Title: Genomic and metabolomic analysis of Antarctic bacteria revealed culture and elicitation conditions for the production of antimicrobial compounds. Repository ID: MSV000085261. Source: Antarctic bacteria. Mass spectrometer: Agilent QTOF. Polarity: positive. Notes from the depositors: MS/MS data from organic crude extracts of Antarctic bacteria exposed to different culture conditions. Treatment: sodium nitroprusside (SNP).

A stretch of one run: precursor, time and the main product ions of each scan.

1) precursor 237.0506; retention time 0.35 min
104.9916 396
106.0010 49
111.0873 41
114.9431 53
119.0023 37
135.0017 70
137.0166 98
163.0166 581
205.0221 96
237.0506 999

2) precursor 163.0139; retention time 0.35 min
62.9790 49
88.9768 10
136.0683 79
137.0437 32
137.0607 6
149.9986 47
163.0132 999

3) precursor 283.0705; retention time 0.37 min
170.0901 47
192.0473 200
219.0785 999
221.0752 74
239.9859 37

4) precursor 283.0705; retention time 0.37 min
70.0712 72
169.0098 78
192.0515 200
219.0760 999
220.0799 417
241.0319 33
269.1127 49

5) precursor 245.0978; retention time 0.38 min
60.0844 219
70.0674 559
85.0461 330
98.9787 679
105.0689 218
116.9631 143
118.9760 164
124.0180 162
128.9734 244
133.0735 205
136.0610 593
144.1060 999
146.9833 382
147.9862 256
156.0393 295
163.0312 229
172.0813 479
181.0064 429
181.1039 331
185.9567 75
187.0948 182
189.0119 266
189.0688 543

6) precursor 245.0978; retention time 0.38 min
56.9446 648
57.0368 597
60.0820 365
70.0667 441
70.9623 454
72.9422 999
82.0678 265
86.9537 564
106.0207 107
109.9784 541
118.0715 376
141.0211 92
186.8426 268
202.0866 967
202.1320 25

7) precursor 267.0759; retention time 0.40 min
57.0690 105
86.9814 99
95.0471 248
98.9091 59
108.0525 58
114.9696 40
117.0102 139
137.9829 122
152.9872 34
156.0394 164
176.0594 476
177.0640 29
180.9730 30
182.0382 94
183.0165 25
195.0570 101
198.0558 80
203.0772 999
204.0898 71
221.0701 87
221.0844 62
224.0198 46
267.0797 878

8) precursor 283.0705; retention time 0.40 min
71.0877 59
83.0909 21
160.8975 55
219.0740 170
220.0731 59
238.8533 101
241.0180 21
241.0715 47
267.0291 33
268.1023 62
283.0739 999

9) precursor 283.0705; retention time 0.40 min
70.0685 182
74.9304 619
82.9837 257
86.0578 266
97.9688 113
108.9956 426
113.8972 90
126.1169 364
130.0653 633
135.0653 82
153.8983 139
167.9254 999
219.0383 43

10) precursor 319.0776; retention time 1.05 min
58.0394 618
78.0119 216
84.0146 442
84.9649 155
96.9803 166
139.0033 999
155.9989 610
169.9331 400
175.9769 818
183.9995 180
186.0861 365
187.9238 157
228.9760 416
229.9639 207
229.9913 219
234.9906 93
283.0599 373
292.1265 291
295.0051 273

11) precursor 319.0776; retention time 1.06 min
66.9727 423
115.0033 364
131.0460 188
152.0294 117
170.0231 376
193.0215 259
227.0134 474
229.9897 999
230.0377 223
246.9853 126
256.9197 238
257.0583 35
285.0548 248

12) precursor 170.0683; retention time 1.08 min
56.9950 84
58.0138 31
58.0385 27
68.0207 82
69.0306 153
69.0420 107
71.0063 145
81.0206 47
84.0116 66
85.0080 62
86.0305 999
87.0320 103
88.0361 37
92.0147 42
94.9986 77
95.0278 68
96.0086 70
96.9846 58
97.0051 62
98.0150 175
112.0507 39
112.9982 23
124.0255 68
125.0353 64
126.0070 276
152.0166 30
170.0669 28

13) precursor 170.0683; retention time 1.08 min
54.9901 285
58.0389 220
59.0414 125
67.0124 102
68.0205 999
69.0199 106
70.0240 38
71.0082 85
83.9986 39
85.0108 87
86.0295 246
87.0345 79
93.9958 43
96.0020 20
97.0051 138
99.0170 71
101.0060 98
116.0226 131
141.0355 50

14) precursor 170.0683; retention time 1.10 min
68.0203 308
69.0296 695
70.0009 999
73.0154 493
85.9527 722
86.0293 587
99.0290 838
113.0026 376
113.0306 362
115.0287 220
126.0958 926
143.0377 427

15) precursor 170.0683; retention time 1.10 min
53.0132 37
55.0280 90
56.9923 121
58.0384 79
67.9705 138
68.0189 270
69.0142 86
69.0294 297
69.0407 250
72.0166 104
72.0512 319
86.0287 999
87.0287 76
91.0217 259
96.0096 260
100.0451 45
112.0528 110
115.0219 153
116.0183 230
125.0362 75
126.0146 427
126.0906 153
144.0079 72
144.0405 65
154.0294 96

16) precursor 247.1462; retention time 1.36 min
57.0343 484
62.9796 139
71.0828 160
72.0787 389
75.0417 46
85.0260 117
88.0462 52
99.0779 797
103.0348 232
104.9877 66
120.0777 999
121.0860 122
131.0028 137
166.0563 177
174.1293 129
187.0024 336
189.0794 72
203.0921 117
205.0315 85
219.1471 688
220.1480 89
222.9740 235

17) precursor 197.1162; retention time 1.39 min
65.0359 231
82.9777 476
83.0035 43
87.0386 246
93.0674 999
97.0622 588
111.0415 285
124.1188 119
133.0970 347
142.0792 351
143.0456 492
153.0042 238
154.1549 249
155.1626 434
156.0450 200
157.0203 177
161.0900 197
166.0574 180
168.9932 139
169.0725 378
173.0411 195
179.0408 292
181.0872 537
182.0141 285
183.1169 368
197.1124 923

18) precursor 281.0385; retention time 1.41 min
62.9808 523
76.9964 173
205.0219 19
226.9047 18
238.0514 30
249.0045 30
263.0270 50
264.0227 30
265.1059 11
281.0390 999

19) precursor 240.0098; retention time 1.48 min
57.0315 69
57.0694 230
58.0617 95
84.9518 58
95.0883 33
128.0433 84
129.0478 83
130.0271 32
139.0687 183
140.0478 968
141.0543 219
141.1201 128
143.9940 42
157.0059 70
160.0178 54
167.1279 32
168.0418 106
183.1131 126
184.0216 575
185.0133 44
185.0305 41
208.9951 30
211.0833 76
212.0130 999
213.0132 143
214.0180 112
215.0134 144
240.0061 739

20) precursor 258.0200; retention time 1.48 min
86.0944 361
120.0782 338
131.0821 38
140.0406 62
188.1383 51
189.0358 28
205.0897 31
215.1286 35
216.1306 168
231.1523 26
233.1176 21
233.1607 207
233.9999 29
234.1680 20
240.0089 999
241.0087 236
242.0161 100
243.1601 68
245.0938 22
258.0196 236

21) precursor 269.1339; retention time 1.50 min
57.0354 929
69.0330 478
72.0785 400
81.0660 201
85.1041 207
90.0521 583
119.0869 490
121.0868 102
130.0619 999
135.0785 880
141.0514 642
149.0903 352
151.0959 590
158.0169 358
159.0923 110
161.0333 228
179.0676 348
181.0862 150
193.1001 731
201.0153 247
226.1009 217
227.0577 547
237.0147 95
240.0108 450
241.0960 404
252.0505 548
253.1291 278
253.9877 179

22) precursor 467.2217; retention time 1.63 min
109.0230 18
111.0427 9
160.1286 9
227.0839 19
255.1121 16
263.0706 11
268.1272 11
282.0476 13
305.1517 14
314.1516 7
337.1541 7
339.1508 14
344.1917 13
346.1201 8
352.1575 10
383.0203 14
412.1503 11
421.2868 13
424.1588 9
425.1281 13
427.0046 8
449.1966 8
450.3073 8
451.1971 10
453.1357 11
454.1494 11
467.2227 999

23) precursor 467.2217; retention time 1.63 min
67.0554 323
69.0336 181
81.0301 222
97.0291 139
100.9924 193
109.0250 632
121.0659 165
123.0405 170
127.0354 381
144.0799 342
169.0451 611
173.0653 147
200.0620 279
208.0936 129
210.0646 140
214.0983 155
225.1021 136
227.0256 203
235.0815 153
254.0432 185
255.1479 240
318.0313 165
325.1508 231
337.1267 502
348.2319 153
352.1432 999
411.1553 282
467.2196 748

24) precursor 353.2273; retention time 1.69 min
57.0280 176
70.0247 57
72.9947 76
153.9598 327
162.0390 133
173.0751 76
175.0802 157
195.8278 83
237.2457 51
241.0423 268
241.0786 327
251.1342 52
271.0024 170
308.0408 274
319.1379 124
327.0297 999
336.0376 72
337.1598 289
337.1972 109
337.9659 72
338.0867 63

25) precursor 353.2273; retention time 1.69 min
67.0149 227
70.0214 585
83.9955 197
86.9994 315
89.0092 154
102.0443 384
121.9714 222
127.0249 148
129.9971 171
141.1861 165
147.0630 166
167.0294 339
196.0285 344
215.9895 133
230.9750 196
232.0861 387
237.0902 204
239.1978 147
253.0861 188
255.9885 270
260.0806 179
264.1279 217
279.0025 139
280.9881 251
317.1424 196
327.0301 999
337.0892 295
337.1497 173

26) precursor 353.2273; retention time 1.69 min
57.0290 651
58.9526 630
70.0201 877
73.0027 330
82.0293 544
84.0433 530
85.0164 540
101.0214 626
117.0209 730
118.0134 339
133.9147 576
137.0152 375
150.0061 786
151.0332 643
162.9907 561
170.0496 543
177.0525 539
180.0271 376
186.9955 338
192.0204 998
197.9934 545
199.0262 490
200.9627 384
229.9694 999
237.0624 608
265.0243 342
275.9901 679
287.0088 421

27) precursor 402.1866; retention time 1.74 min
162.0906 43
182.0576 22
212.0687 176
213.0769 59
213.1080 999
214.1102 173
215.1166 67
281.1089 34
289.9806 32
291.0576 48
317.7972 41
334.1823 35
341.0374 50
346.1460 53
358.0784 48
367.0393 42
371.1439 36
377.1484 35
402.1848 837

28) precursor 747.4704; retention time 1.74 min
212.0928 9
222.9455 8
367.0518 10
704.2079 10
709.3224 8
747.4739 999

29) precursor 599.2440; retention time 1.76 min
118.0305 15
119.0887 18
201.1199 39
245.0696 19
299.1421 15
303.1217 20
437.1257 32
437.1941 540
438.1981 118
439.1945 26
440.1907 13
455.1944 18
465.1672 46
466.1755 21
467.1853 13
510.2252 11
584.3270 21
599.2470 999

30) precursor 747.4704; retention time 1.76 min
140.0665 26
381.2231 8
496.2871 36
742.6991 5
747.4690 999

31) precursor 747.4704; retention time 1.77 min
291.1525 12
321.0780 34
408.2593 24
409.2482 19
418.0069 13
422.1648 33
518.1378 21
519.1835 6
522.7587 7
603.3880 32
632.3754 12
659.2032 38
704.0433 23
732.3514 11
745.1229 9
747.4711 999

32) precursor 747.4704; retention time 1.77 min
86.0955 25
130.9999 55
267.1372 23
293.2033 27
350.8824 21
360.6737 21
366.2108 84
376.2621 27
380.2314 31
394.2273 27
407.1071 18
408.2453 20
409.2461 41
459.2241 27
462.3113 33
475.3334 28
477.2424 29
518.2681 51
533.5898 22
591.2402 23
591.2764 22
603.3814 20
702.4551 75
703.4739 44
703.5204 39
732.4347 49
732.4740 34
747.4685 999

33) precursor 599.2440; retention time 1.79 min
442.0834 75
479.1951 27
599.2420 999

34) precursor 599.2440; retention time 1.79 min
64.9761 12
100.0372 93
117.1036 35
125.0931 12
140.0681 145
213.0601 104
229.0801 87
304.1256 49
308.0756 42
310.0771 37
353.2018 93
354.0586 28
437.1866 466
438.1885 175
438.2036 162
465.1991 28
599.2446 999

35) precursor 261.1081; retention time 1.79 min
105.0305 13
182.0270 17
205.0977 64
208.1387 49
233.0100 17
234.0077 37
243.1402 21
261.1080 999

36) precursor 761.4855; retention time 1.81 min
268.1379 7
390.2012 6
390.2379 6
439.1588 8
456.2179 10
472.3073 11
505.0668 11
631.3850 5
761.4902 999

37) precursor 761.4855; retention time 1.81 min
123.0593 11
125.0911 17
132.9312 13
179.0417 11
236.1330 12
249.1346 16
265.2050 12
338.0320 11
376.2547 11
380.2286 41
394.2412 40
404.2453 14
405.2611 19
421.2734 12
422.2667 11
436.1075 14
489.3449 10
505.3039 15
517.3253 10
603.3770 11
618.4201 10
631.3757 11
716.4659 39
717.4680 16
744.4652 17
744.4950 14
745.4759 10
761.4905 999

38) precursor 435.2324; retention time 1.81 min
158.9585 21
193.0263 21
218.0459 28
349.3910 12
417.0465 12
417.2511 25
420.0848 16
435.2345 999

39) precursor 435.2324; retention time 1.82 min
61.0118 518
85.0275 712
89.0625 600
134.1015 313
136.0716 582
159.0633 304
160.0197 275
187.0851 356
196.1725 137
230.0184 382
287.0305 197
288.1483 130
310.1009 55
330.0270 521
337.0695 259
337.1152 132
349.0384 333
435.2298 999

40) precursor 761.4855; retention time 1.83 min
203.1121 22
422.2744 18
489.3446 21
721.1279 15
747.0884 16
758.0729 15
761.4891 999

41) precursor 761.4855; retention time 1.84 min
184.0747 8
236.1036 39
285.1177 13
349.2223 10
360.2548 38
380.2206 21
391.2175 9
394.2440 22
403.1469 10
404.2279 11
437.3500 14
447.3055 8
448.2485 8
475.3286 9
490.3389 26
516.0531 21
565.1959 15
603.3784 80
616.4415 22
631.3581 21
660.3962 9
660.4469 26
716.4586 45
717.4772 14
745.4448 21
747.8284 19
757.9205 14
761.4894 999

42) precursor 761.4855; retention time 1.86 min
184.0787 17
198.1061 21
373.1860 24
380.2311 12
422.2663 10
436.0490 40
732.3888 24
744.4362 13
757.3586 7
761.4855 999

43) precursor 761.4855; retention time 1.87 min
78.9620 18
109.9408 5
268.2222 26
280.1123 31
341.2774 17
353.2258 9
355.2238 29
374.2105 7
375.2119 8
385.4007 24
403.0104 19
423.2379 20
433.0349 11
494.2558 20
500.2767 11
546.0421 21
581.1417 6
648.2207 37
719.0779 15
743.1118 10
761.4839 999

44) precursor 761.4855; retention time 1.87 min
104.1133 45
213.0662 61
233.1608 40
353.1093 88
361.2710 31
366.2065 45
367.2053 79
380.2220 37
381.2369 41
389.0337 66
403.0150 35
432.2304 62
436.2377 33
452.2579 28
475.3156 29
492.9866 94
508.2684 104
518.3267 57
521.3289 33
556.1154 35
603.3744 37
619.3915 56
663.3881 36
706.3803 35
716.4659 34
743.4923 29
744.4452 45
761.4863 999

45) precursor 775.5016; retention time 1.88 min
182.0122 15
489.3514 7
489.8539 6
516.3522 8
617.4072 7
754.1925 14
757.1033 8
772.4309 5
772.9178 5
775.5060 999

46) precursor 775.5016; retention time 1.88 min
138.9049 6
147.0408 8
156.0405 14
236.1388 6
247.1086 6
335.2077 6
335.3343 5
394.2385 6
489.1945 13
539.9913 6
617.3914 10
733.7621 15
771.6547 6
771.7925 9
775.5054 999

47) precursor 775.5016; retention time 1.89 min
126.8393 16
154.0780 25
265.0443 14
281.1625 12
281.1784 12
374.8571 12
376.2503 41
377.2440 12
385.1357 8
394.2515 34
404.2532 16
421.2760 16
422.2528 11
472.3115 10
489.3348 67
517.3267 9
534.3513 10
575.1782 17
586.3525 9
634.5970 20
645.4076 13
686.4671 11
730.4838 19
731.4705 11
757.5309 12
758.5116 8
770.6880 9
775.5074 999

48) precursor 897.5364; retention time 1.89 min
262.8030 8
363.1932 11
413.1084 12
433.0323 9
435.2361 5
461.2968 7
486.7818 9
502.3207 6
512.3086 7
546.3170 7
603.3756 6
616.3759 9
722.4581 7
742.2109 6
761.4570 5
777.4847 9
847.5361 16
853.4037 8
865.5038 35
865.5613 5
866.5189 21
879.5307 28
880.5449 30
880.5841 8
897.5419 999

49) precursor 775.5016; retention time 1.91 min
246.1252 7
335.2076 14
349.1830 11
371.0640 7
472.3036 8
534.3447 13
600.3593 7
621.2437 10
686.1776 11
728.8663 13
768.2463 5
775.5071 999

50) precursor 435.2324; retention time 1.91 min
89.0603 26
119.0804 21
122.9899 23
163.0737 11
185.1359 29
310.1440 29
332.2327 30
352.1468 36
370.2067 22
377.2244 35
380.1721 31
381.1525 7
391.0825 5
392.9923 6
393.0609 7
403.0164 20
407.0852 5
417.8728 6
418.2115 10
425.7269 17
435.2327 999

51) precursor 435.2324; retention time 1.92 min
69.0656 17
98.1011 70
102.0860 15
123.0517 29
159.0237 28
160.0320 47
169.0476 37
171.1006 19
278.0919 12
313.1704 15
331.2372 61
336.1196 28
338.1017 65
347.1052 20
348.7190 33
348.7893 26
352.1449 402
354.1496 21
360.0497 23
376.1705 14
379.1803 62
381.1519 188
400.2756 42
403.0153 14
405.3093 17
406.3404 39
435.2316 999
